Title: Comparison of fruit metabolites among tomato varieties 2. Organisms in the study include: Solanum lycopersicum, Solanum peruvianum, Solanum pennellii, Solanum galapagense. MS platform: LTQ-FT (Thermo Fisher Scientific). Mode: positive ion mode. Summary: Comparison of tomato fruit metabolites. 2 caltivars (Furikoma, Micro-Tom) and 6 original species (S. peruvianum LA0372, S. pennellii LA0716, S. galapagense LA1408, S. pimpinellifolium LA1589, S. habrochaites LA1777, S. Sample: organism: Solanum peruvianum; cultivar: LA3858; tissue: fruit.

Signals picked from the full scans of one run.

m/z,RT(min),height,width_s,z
308.000,26.01,1.4e4,131,-
379.038,26.08,6.5e4,240,-
469.353,26.08,3.0e4,40,-
609.163,26.08,1.5e4,6,-
267.236,26.08,4.5e3,14,-
382.029,26.11,1.5e4,98,-
143.101,26.11,6.7e3,43,-
224.186,26.14,1.6e4,41,-
610.211,26.14,9.8e3,18,-
922.410,26.17,3.6e4,10,1
309.998,26.17,1.5e4,26,-
689.169,26.17,1.2e4,10,-
143.118,26.22,1.0e4,32,-
266.232,26.28,3.5e4,32,-
207.159,26.32,1.0e4,48,-
249.206,26.35,3.0e4,21,-
546.278,26.35,7.2e3,11,-
378.045,26.35,6.9e3,40,-
195.087,26.38,8.0e3,10,-
142.097,26.42,6.2e4,16,-
541.264,26.42,1.4e4,10,-
810.877,26.42,1.1e4,152,-
239.212,26.45,1.2e4,62,-
540.955,26.45,4.6e3,8,-
600.295,26.49,3.3e4,8,-
376.041,26.52,2.3e4,42,-
540.946,26.55,6.0e4,240,-
142.097,26.55,5.9e4,20,-
198.185,26.58,1.4e4,34,-
1034.551,26.58,1.0e4,24,-
470.356,26.62,1.0e4,32,-
625.275,26.65,8.5e3,16,-
625.253,26.68,1.9e4,8,-
195.087,26.68,1.1e4,30,-
309.089,26.72,1.0e4,16,-
469.353,26.75,3.1e4,32,-
143.118,26.75,1.2e4,47,-
382.029,26.79,1.3e4,24,-
142.097,26.82,6.2e4,18,-
266.232,26.82,3.9e4,24,-
541.281,26.82,2.6e4,58,-
545.943,26.82,8.5e3,63,-
811.379,26.82,7.6e3,20,-
1118.684,26.82,5.1e3,40,-
643.264,26.85,1.4e4,12,-
199.029,26.85,7.4e3,22,-
819.415,26.85,6.9e3,10,-
841.329,26.89,1.5e4,8,-
239.212,26.89,1.3e4,20,-
250.209,26.89,6.0e3,10,-
380.036,26.92,7.8e3,42,-
236.184,26.95,5.5e4,26,-
469.353,26.95,2.8e4,37,-
625.253,26.95,9.9e3,8,-
381.035,26.99,2.0e4,44,-
818.411,26.99,1.6e4,60,-
551.351,26.99,9.6e3,30,-
810.932,26.99,9.5e3,56,-
610.294,26.99,9.1e3,32,-
376.045,26.99,8.1e3,32,-
266.232,27.02,3.5e4,8,-
308.000,27.02,1.3e4,32,-
378.045,27.02,8.5e3,20,-
198.185,27.05,1.2e4,8,-
252.217,27.09,6.2e3,26,-
224.185,27.12,1.2e4,12,-
811.376,27.12,6.5e3,31,-
1495.756,27.16,9.4e3,22,-
641.248,27.19,2.9e4,8,1
551.853,27.19,5.1e3,14,-
541.281,27.22,2.3e4,61,-
469.347,27.22,6.3e3,26,-
266.232,27.29,3.1e4,33,-
198.185,27.40,1.2e4,42,-
540.602,27.43,1.1e4,19,-
540.621,27.43,5.7e3,15,-
377.045,27.43,4.7e3,21,-
381.035,27.47,2.1e4,42,-
812.422,27.47,1.0e4,34,-
309.997,27.50,1.4e4,48,-
612.207,27.54,9.8e3,21,-
551.351,27.57,9.5e3,21,-
1034.551,27.57,7.4e3,17,-
236.184,27.60,5.5e4,10,-
199.029,27.64,8.7e3,19,-
142.097,27.67,6.0e4,11,-
545.943,27.67,1.1e4,17,-
380.041,27.67,5.8e3,30,-
224.185,27.71,1.5e4,11,-
541.614,27.71,9.6e3,56,-
249.206,27.75,3.0e4,95,-
1101.660,27.75,9.8e3,35,1
142.097,27.78,5.9e4,7,-
469.353,27.78,2.9e4,23,-
195.088,27.78,1.1e4,63,-
324.207,27.78,7.0e3,26,-
1035.554,27.78,6.2e3,15,-
609.290,27.82,2.1e4,15,-
470.357,27.93,1.0e4,72,-
625.274,27.93,6.3e3,17,-
142.097,27.96,5.7e4,13,-
198.185,28.00,1.2e4,71,-
294.264,28.00,9.6e3,71,-
271.188,28.03,8.1e3,30,-
1120.725,28.07,1.1e4,66,-
236.114,28.07,7.8e3,61,-
376.041,28.14,2.5e4,116,-
381.035,28.14,2.3e4,76,-
199.029,28.14,6.4e3,22,-
1034.549,28.18,9.5e3,17,-
810.933,28.18,8.9e3,15,-
379.043,28.18,4.7e3,18,-
142.097,28.22,5.5e4,26,-
308.000,28.22,1.5e4,74,-
1118.686,28.25,5.6e3,20,-
143.060,28.25,5.0e3,26,-
469.347,28.29,6.1e3,11,-
236.184,28.33,5.0e4,21,-
690.362,28.36,2.4e4,10,-
239.212,28.36,1.3e4,83,-
609.298,28.36,9.3e3,91,-
380.042,28.36,6.1e3,22,-
311.995,28.36,4.6e3,13,-
474.357,28.40,1.9e4,8,-
416.352,28.43,8.2e4,10,-
142.097,28.43,6.4e4,27,1
1125.680,28.43,7.7e3,21,-
541.280,28.46,2.2e4,36,-
143.118,28.50,1.3e4,58,-
380.025,28.53,1.0e4,17,-
612.207,28.53,6.5e3,21,-
236.184,28.60,5.3e4,6,-
271.188,28.60,8.4e3,17,-
236.114,28.60,7.5e3,34,-
266.232,28.64,3.8e4,32,-
541.270,28.67,6.9e3,32,-
625.275,28.71,7.3e3,23,-
546.278,28.75,7.5e3,13,-
1101.657,28.75,6.8e3,28,-
1118.684,28.75,6.0e3,30,-
313.237,28.78,2.0e4,8,-
348.274,28.78,1.5e4,15,-
540.938,28.78,9.5e3,17,-
377.045,28.78,5.0e3,26,-
266.233,28.82,2.8e4,11,-
295.227,28.82,7.3e3,13,-
818.912,28.85,1.5e4,22,-
378.044,28.85,7.9e3,77,-
1034.551,28.85,7.3e3,17,-
609.290,28.89,2.7e4,82,-
545.943,28.89,8.5e3,32,-
324.207,28.89,7.4e3,45,-
541.615,28.93,8.3e3,17,-
810.933,28.93,8.1e3,23,-
236.177,29.03,5.4e3,25,-
142.097,29.07,5.7e4,19,-
758.552,29.07,6.4e3,19,-
236.184,29.10,5.4e4,42,-
199.029,29.14,5.6e3,10,-
143.060,29.17,5.5e3,18,-
143.101,29.20,5.3e3,14,-
266.232,29.24,3.4e4,41,-
235.183,29.27,2.6e4,12,-
760.574,29.27,8.2e3,42,-
294.264,29.27,6.9e3,14,-
541.613,29.31,1.2e4,12,-
1125.681,29.31,8.5e3,83,-
378.043,29.31,7.0e3,59,-
715.553,29.31,6.4e3,17,-
469.353,29.34,3.3e4,129,-
207.159,29.34,1.0e4,48,-
811.378,29.34,4.4e3,17,-
142.097,29.38,5.2e4,8,-
1119.686,29.38,8.2e3,37,-
1101.661,29.38,5.4e3,23,-
142.097,29.48,5.6e4,8,-
612.208,29.52,6.2e3,25,-
376.041,29.55,2.8e4,150,-
224.186,29.55,1.5e4,119,-
394.317,29.55,9.8e3,15,-
1123.636,29.55,6.6e3,19,-
469.346,29.55,5.7e3,30,-
271.188,29.59,7.4e3,58,-
758.536,29.59,5.5e3,23,-
236.184,29.65,5.7e4,42,-
142.097,29.65,5.5e4,31,-
541.615,29.69,9.6e3,70,-
294.264,29.69,7.7e3,13,-
625.275,29.76,7.5e3,23,-
758.553,29.76,7.4e3,15,-
142.098,29.80,4.9e4,17,-
207.159,29.80,8.9e3,13,-
674.368,29.83,1.3e4,15,-
1101.656,29.83,6.8e3,15,-
378.046,29.83,5.9e3,25,-
236.178,29.83,4.4e3,17,-
266.232,29.87,3.6e4,23,-
198.185,29.87,1.5e4,40,-
812.417,29.87,1.0e4,29,-
1025.085,29.87,8.7e3,21,-
